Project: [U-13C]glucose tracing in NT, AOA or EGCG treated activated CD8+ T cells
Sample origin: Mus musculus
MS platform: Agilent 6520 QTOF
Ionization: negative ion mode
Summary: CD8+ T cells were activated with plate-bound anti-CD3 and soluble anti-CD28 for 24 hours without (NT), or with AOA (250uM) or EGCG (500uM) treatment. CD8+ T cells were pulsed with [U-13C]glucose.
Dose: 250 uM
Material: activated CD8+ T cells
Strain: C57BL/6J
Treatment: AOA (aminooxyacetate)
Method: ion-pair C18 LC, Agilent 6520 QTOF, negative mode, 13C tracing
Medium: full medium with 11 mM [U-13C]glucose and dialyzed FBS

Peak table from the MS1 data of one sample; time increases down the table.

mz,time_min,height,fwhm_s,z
966.127,5.52,1.3e3,3,-
744.324,5.52,1.3e3,3,-
1041.058,5.52,1.3e3,3,-
264.758,5.52,1.2e3,4,-
852.228,5.52,4.0e3,4,-
552.500,5.52,3.9e3,3,-
1225.889,5.52,3.5e3,3,1
786.290,5.52,2.9e3,3,-
817.258,5.52,2.7e3,3,-
850.230,5.52,1.8e3,5,-
1297.827,5.52,1.7e3,3,1
638.435,5.52,1.5e3,3,-
1042.058,5.52,1.4e3,3,-
1375.756,5.52,1.4e3,2,1
1221.894,5.52,1.3e3,3,-
1114.993,5.52,1.2e3,3,1
1301.821,5.53,3.0e3,3,1
1231.881,5.53,2.3e3,3,-
1223.895,5.53,2.3e3,3,1
1305.817,5.53,2.0e3,3,-
1155.951,5.53,1.6e3,3,1
1078.027,5.53,1.2e3,3,-
186.916,5.56,2.0e3,2,-
248.972,5.56,1.6e3,4,-
488.579,5.58,1.4e3,2,-
120.928,5.58,3.2e3,5,-
179.056,5.58,1.6e3,4,-
494.587,5.58,1.6e3,5,-
562.498,5.58,1.6e3,4,-
344.724,5.58,2.0e3,5,-
956.986,5.58,1.6e3,5,-
208.065,5.58,1.6e3,4,-
342.727,5.59,2.9e3,5,-
640.454,5.59,2.2e3,5,-
714.388,5.59,1.9e3,4,-
568.521,5.59,1.7e3,5,-
716.388,5.59,1.6e3,5,-
718.383,5.59,1.2e3,5,-
268.794,5.59,2.3e3,5,-
564.522,5.59,2.1e3,5,-
716.380,5.59,1.8e3,3,-
642.451,5.59,1.7e3,4,-
792.315,5.59,1.3e3,3,-
566.522,5.60,2.4e3,5,-
340.728,5.60,2.1e3,5,-
1012.100,5.60,2.0e3,4,-
488.584,5.60,1.6e3,2,-
418.656,5.60,1.5e3,5,-
1014.110,5.60,1.4e3,4,-
862.242,5.60,1.3e3,4,-
414.656,5.60,1.1e3,5,-
416.660,5.60,2.0e3,5,-
266.796,5.60,2.0e3,5,-
864.248,5.60,1.4e3,5,-
492.589,5.61,2.8e3,5,-
490.591,5.61,2.7e3,5,-
786.293,5.61,2.1e3,7,-
638.450,5.61,1.9e3,5,-
786.305,5.61,2.1e3,2,1
790.316,5.61,1.6e3,5,-
132.013,5.64,4.5e3,1,-
205.946,5.64,2.3e3,1,-
562.488,5.65,2.0e3,3,-
262.760,5.66,4.2e3,5,-
860.216,5.66,1.3e3,2,-
188.826,5.66,1.4e3,4,-
242.791,5.68,1.3e3,3,-
466.587,5.68,1.3e3,5,-
316.724,5.68,2.6e3,6,-
540.521,5.69,1.6e3,4,-
464.590,5.69,1.2e3,4,-
318.722,5.69,2.2e3,5,-
390.656,5.69,1.2e3,5,-
248.974,5.69,1.8e3,10,-
314.726,5.69,1.5e3,5,-
378.118,5.72,2.0e3,2,1
201.802,5.73,2.1e3,7,-
172.842,5.73,1.6e3,8,-
174.840,5.74,1.3e3,3,-
248.972,5.76,2.7e3,9,-
132.868,5.76,1.2e3,7,-
119.036,5.77,1.3e3,10,-
255.077,5.77,3.2e3,2,1
226.982,5.77,1.1e3,5,-
957.973,5.78,4.6e3,9,-
134.892,5.78,1.5e3,5,-
179.056,5.78,2.5e3,6,-
164.836,5.79,3.8e3,7,-
1033.990,5.79,1.4e3,9,1
217.030,5.80,1.7e3,3,-
134.864,5.80,1.4e3,5,-
244.096,5.81,2.1e3,1,-
226.980,5.81,1.2e3,2,-
746.492,5.86,1.3e3,6,-
851.389,5.86,2.3e3,6,-
672.517,5.86,1.7e3,7,-
857.386,5.86,1.1e3,2,-
732.474,5.87,3.7e3,7,-
908.348,5.87,3.6e3,7,-
769.451,5.87,2.0e3,7,-
822.408,5.88,2.7e3,6,-
1176.157,5.88,1.6e3,7,-
587.574,5.88,1.4e3,3,-
390.711,5.88,3.3e3,7,-
706.488,5.88,1.9e3,3,-
1114.202,5.88,1.4e3,6,-
881.366,5.88,3.0e3,6,-
614.557,5.88,2.9e3,7,-
967.307,5.88,1.4e3,6,-
1118.203,5.88,1.3e3,3,-
1004.284,5.88,1.2e3,5,-
675.514,5.89,2.5e3,6,-
1207.136,5.89,1.3e3,6,-
906.350,5.89,1.2e3,6,1
646.534,5.89,3.1e3,7,-
943.325,5.89,2.3e3,6,-
733.474,5.89,1.8e3,6,-
906.356,5.89,1.2e3,3,1
1025.263,5.89,1.1e3,6,-
823.407,5.90,3.9e3,6,-
825.406,5.90,3.6e3,6,-
706.492,5.90,2.0e3,7,-
964.310,5.90,1.7e3,7,-
1060.239,5.90,1.6e3,6,-
788.436,5.90,1.6e3,7,-
791.432,5.90,1.4e3,6,-
1263.094,5.90,1.3e3,6,-
820.412,5.90,1.2e3,6,-
735.470,5.90,4.1e3,6,-
1320.053,5.90,3.3e3,6,1
450.694,5.90,2.5e3,6,-
1318.056,5.90,2.5e3,6,1
998.285,5.90,2.3e3,6,-
1437.969,5.90,1.7e3,6,1
1378.013,5.90,1.6e3,5,1
938.328,5.90,1.6e3,6,-
1382.013,5.90,1.6e3,6,-
587.577,5.90,1.5e3,4,-
1232.118,5.90,1.4e3,6,1
1350.032,5.90,1.2e3,6,-
740.467,5.90,4.1e3,7,-
824.406,5.90,4.1e3,6,-
651.532,5.90,3.6e3,6,-
858.386,5.90,3.5e3,7,1
883.365,5.90,3.3e3,6,-
1086.220,5.90,3.1e3,7,1
940.325,5.90,2.7e3,6,-
684.517,5.90,2.5e3,3,-
1324.050,5.90,2.4e3,7,1
1090.219,5.90,2.2e3,6,-
1058.241,5.90,2.0e3,6,-
1056.242,5.90,1.8e3,6,-
1115.201,5.90,1.6e3,6,1
1177.156,5.90,1.5e3,7,-
1142.183,5.90,1.3e3,6,1
1495.925,5.90,1.3e3,6,-
795.426,5.91,4.6e3,6,-
764.449,5.91,4.2e3,6,-
1034.260,5.91,3.3e3,7,1
1000.281,5.91,2.7e3,6,-
707.489,5.91,2.2e3,6,-
997.286,5.91,1.7e3,6,-
1262.094,5.91,1.7e3,6,-
1264.094,5.91,1.6e3,6,1
1316.057,5.91,1.3e3,6,-
596.583,5.91,1.1e3,7,-
566.589,5.91,4.5e3,6,-
591.571,5.91,4.1e3,6,-
1024.266,5.91,3.6e3,7,-
882.365,5.91,3.3e3,7,-
911.344,5.91,3.2e3,6,-
942.322,5.91,2.6e3,6,-
645.536,5.91,1.9e3,7,-
1202.137,5.91,1.6e3,7,1
156.877,5.91,1.5e3,7,-
762.453,5.91,1.5e3,6,-
1208.135,5.91,1.4e3,6,-
1436.968,5.91,1.3e3,5,-
1055.246,5.91,1.2e3,6,-
1149.178,5.91,1.2e3,6,-
1328.056,5.91,1.1e3,7,-
1407.993,5.91,1.1e3,6,-
737.468,5.92,4.2e3,7,-
966.306,5.92,4.0e3,7,-
1088.218,5.92,3.4e3,6,1
214.837,5.92,3.1e3,7,-
588.576,5.92,2.8e3,7,-
763.452,5.92,2.8e3,6,-
941.323,5.92,2.5e3,6,-
1084.221,5.92,2.2e3,6,1
1057.242,5.92,2.0e3,6,-
705.492,5.92,1.7e3,6,-
909.349,5.92,1.7e3,6,-
1118.198,5.92,1.6e3,6,-
1062.242,5.92,1.3e3,6,-
1022.267,5.92,1.3e3,6,-
590.572,5.92,4.6e3,6,-
766.447,5.92,4.2e3,7,-
679.509,5.92,4.1e3,6,-
1146.178,5.92,3.0e3,6,-
969.305,5.92,2.7e3,6,-
652.534,5.92,2.7e3,6,-
1204.137,5.92,2.5e3,6,-
939.327,5.92,2.4e3,6,-
1001.280,5.92,2.0e3,6,1
821.410,5.92,1.8e3,6,-
1439.968,5.92,1.7e3,6,-
1173.164,5.92,1.4e3,4,1
879.368,5.92,1.3e3,6,-
1294.075,5.92,1.1e3,6,-
767.447,5.92,3.8e3,7,1
793.429,5.92,3.6e3,6,-
853.386,5.92,3.5e3,6,-
592.571,5.92,3.1e3,6,1
884.364,5.92,2.9e3,6,1
274.793,5.92,2.9e3,7,-
848.391,5.92,2.7e3,7,-
999.282,5.92,2.5e3,6,-
1144.178,5.92,2.3e3,6,-
880.368,5.92,2.2e3,6,-
1031.261,5.92,1.8e3,6,-
944.324,5.92,1.6e3,7,-
1435.969,5.92,1.4e3,5,-
1441.969,5.92,1.2e3,6,1
589.574,5.93,3.9e3,7,-
826.405,5.93,2.8e3,6,1
332.752,5.93,2.6e3,7,-
739.470,5.93,2.5e3,6,-
1059.241,5.93,2.2e3,6,-
742.470,5.93,2.1e3,6,-
708.489,5.93,2.1e3,6,1
1206.137,5.93,2.0e3,6,-
1061.240,5.93,1.4e3,6,-
1235.115,5.93,1.3e3,6,1
1119.199,5.93,1.2e3,7,1
1091.218,5.93,1.1e3,6,-
916.344,5.93,3.0e3,7,1
1148.178,5.93,2.2e3,6,-
857.389,5.93,1.7e3,5,-
887.367,5.93,1.7e3,7,1
1150.179,5.93,1.4e3,6,1
623.557,5.94,2.3e3,7,-
1326.052,5.94,1.9e3,6,-
741.476,5.94,1.4e3,7,-
594.580,5.94,1.3e3,7,-
1092.226,5.94,1.3e3,3,-
802.439,5.94,4.3e3,7,-
862.408,5.94,2.3e3,1,-
860.396,5.94,2.3e3,7,-
653.539,5.94,2.0e3,6,-
978.316,5.94,1.9e3,7,-
683.521,5.94,1.9e3,4,-
945.328,5.94,1.6e3,6,-
829.420,5.94,1.6e3,2,-
771.454,5.94,1.5e3,5,-
770.454,5.94,1.5e3,6,-
920.363,5.94,1.5e3,1,-
655.544,5.94,1.4e3,1,-
396.745,5.95,4.5e3,1,-
334.792,5.95,4.4e3,2,-
338.787,5.95,4.3e3,2,-
804.454,5.95,4.3e3,1,-
806.452,5.95,4.2e3,1,-
568.619,5.95,4.1e3,2,-
686.537,5.95,3.8e3,2,-
456.701,5.95,3.7e3,1,-
688.537,5.95,3.7e3,1,-
572.620,5.95,3.7e3,1,-
514.660,5.95,3.6e3,1,-
392.750,5.95,3.0e3,2,-
690.535,5.95,2.7e3,1,-
574.617,5.95,2.4e3,1,-
746.497,5.95,2.3e3,1,-
632.575,5.95,2.2e3,1,-
1038.281,5.95,2.2e3,1,-
398.741,5.95,2.1e3,2,-
864.411,5.95,2.0e3,1,-
980.327,5.95,1.8e3,2,-
516.655,5.95,1.7e3,1,-
1040.284,5.95,1.6e3,2,-
625.563,5.95,1.5e3,6,-
340.784,5.95,1.5e3,2,-
748.495,5.95,1.5e3,1,-
982.327,5.95,1.2e3,1,-
458.696,5.95,1.2e3,3,-
464.733,5.95,4.3e3,1,-
404.777,5.95,3.8e3,1,-
520.693,5.95,3.7e3,1,-
580.651,5.95,3.6e3,1,-
522.693,5.95,3.6e3,1,-
578.651,5.95,3.4e3,1,-
136.983,5.95,3.1e3,1,-
638.609,5.95,2.9e3,1,-
160.915,5.95,2.9e3,1,-
406.774,5.95,2.6e3,1,-
460.738,5.95,2.5e3,1,-
402.779,5.95,2.3e3,1,-
524.689,5.95,2.3e3,1,-
222.867,5.95,2.2e3,1,-
282.825,5.95,2.0e3,1,-
162.912,5.95,1.6e3,1,-
466.727,5.95,1.5e3,1,-
290.856,5.95,4.4e3,1,-
354.850,5.95,4.2e3,1,-
344.821,5.95,3.7e3,1,-
462.734,5.95,3.1e3,1,-
348.814,5.95,2.3e3,1,-
358.843,5.95,1.5e3,1,-
686.753,5.96,4.6e3,1,-
424.833,5.96,4.5e3,1,-
618.767,5.96,4.4e3,1,-
482.793,5.96,3.5e3,1,-
754.745,5.96,3.1e3,1,-
696.784,5.96,4.4e3,1,-
626.797,5.96,4.4e3,1,-
628.795,5.96,4.4e3,1,-
694.789,5.96,3.8e3,1,-
762.774,5.96,3.5e3,1,-
832.759,5.96,3.2e3,1,-
830.765,5.96,2.8e3,1,-
172.941,5.96,2.2e3,2,-
802.781,5.96,1.4e3,1,-
572.836,5.96,1.2e3,2,-
1044.753,5.97,2.2e3,3,1
743.825,5.97,1.5e3,2,-
875.786,5.97,1.4e3,1,-
1036.732,5.97,1.4e3,1,-
908.780,5.97,3.8e3,2,1
976.767,5.97,2.6e3,3,1
811.813,5.97,1.6e3,2,-
812.803,5.97,1.5e3,2,-
845.807,5.97,1.5e3,2,-
913.792,5.97,1.5e3,2,-
777.818,5.97,1.4e3,2,-
947.785,5.97,1.3e3,2,-
1114.740,5.97,1.3e3,2,-
744.822,5.97,1.3e3,3,-
1180.729,5.97,1.1e3,3,1
748.840,5.97,2.1e3,4,-
1112.739,5.97,1.4e3,2,-
846.802,5.97,1.4e3,2,1
879.802,5.97,1.4e3,2,-
981.782,5.97,1.2e3,2,1
1015.779,5.97,1.1e3,2,1
884.814,5.98,2.3e3,4,1
987.797,5.98,2.2e3,6,-
1112.745,5.98,1.4e3,2,-
1122.771,5.98,3.5e3,7,1
1055.786,5.98,1.8e3,5,-
952.802,5.99,2.0e3,5,1
1020.790,5.99,1.8e3,5,1
784.830,5.99,4.4e3,6,1
1190.758,5.99,2.9e3,6,-
749.838,5.99,1.7e3,4,1
1088.778,5.99,1.6e3,5,1
1394.720,5.99,1.5e3,5,1
1259.747,5.99,1.3e3,6,1
1054.783,5.99,4.3e3,6,-
816.828,5.99,2.5e3,5,1
719.860,5.99,2.3e3,10,-
1094.791,6.00,1.8e3,12,-
822.342,6.00,1.5e3,8,-
787.847,6.00,4.5e3,13,-
1229.760,6.00,2.0e3,3,-
1326.734,6.00,1.7e3,5,1
1056.781,6.00,1.6e3,7,-
890.332,6.00,1.4e3,12,-
1224.756,6.00,1.3e3,5,1
1292.743,6.00,1.2e3,6,1
988.794,6.01,2.1e3,6,-
1258.747,6.01,2.1e3,6,-
1156.765,6.01,1.4e3,4,-
822.841,6.01,2.5e3,11,-
1263.761,6.01,2.2e3,12,-
1060.798,6.01,1.6e3,12,-
795.944,6.01,1.4e3,2,-
1191.760,6.01,1.3e3,6,-
388.022,6.01,1.3e3,3,-
727.956,6.01,1.3e3,2,-
720.861,6.01,1.2e3,6,-
863.931,6.01,1.2e3,2,-
788.848,6.01,2.2e3,12,-
591.983,6.01,1.7e3,2,-
659.970,6.01,1.6e3,2,-
1026.308,6.01,1.6e3,12,2
456.009,6.01,1.3e3,2,-
184.060,6.01,1.2e3,2,-
890.829,6.02,2.3e3,12,-
1162.785,6.02,1.6e3,2,-
523.997,6.02,1.5e3,2,-
923.823,6.02,4.2e3,12,1
753.853,6.02,3.9e3,12,1
957.818,6.02,3.9e3,12,1
1297.755,6.03,2.4e3,12,-
1094.296,6.03,1.2e3,13,-
1059.798,6.03,3.2e3,12,-
1025.804,6.03,3.2e3,12,1
1161.780,6.03,2.7e3,12,1
1365.743,6.03,1.8e3,12,1
1060.302,6.03,1.4e3,13,1
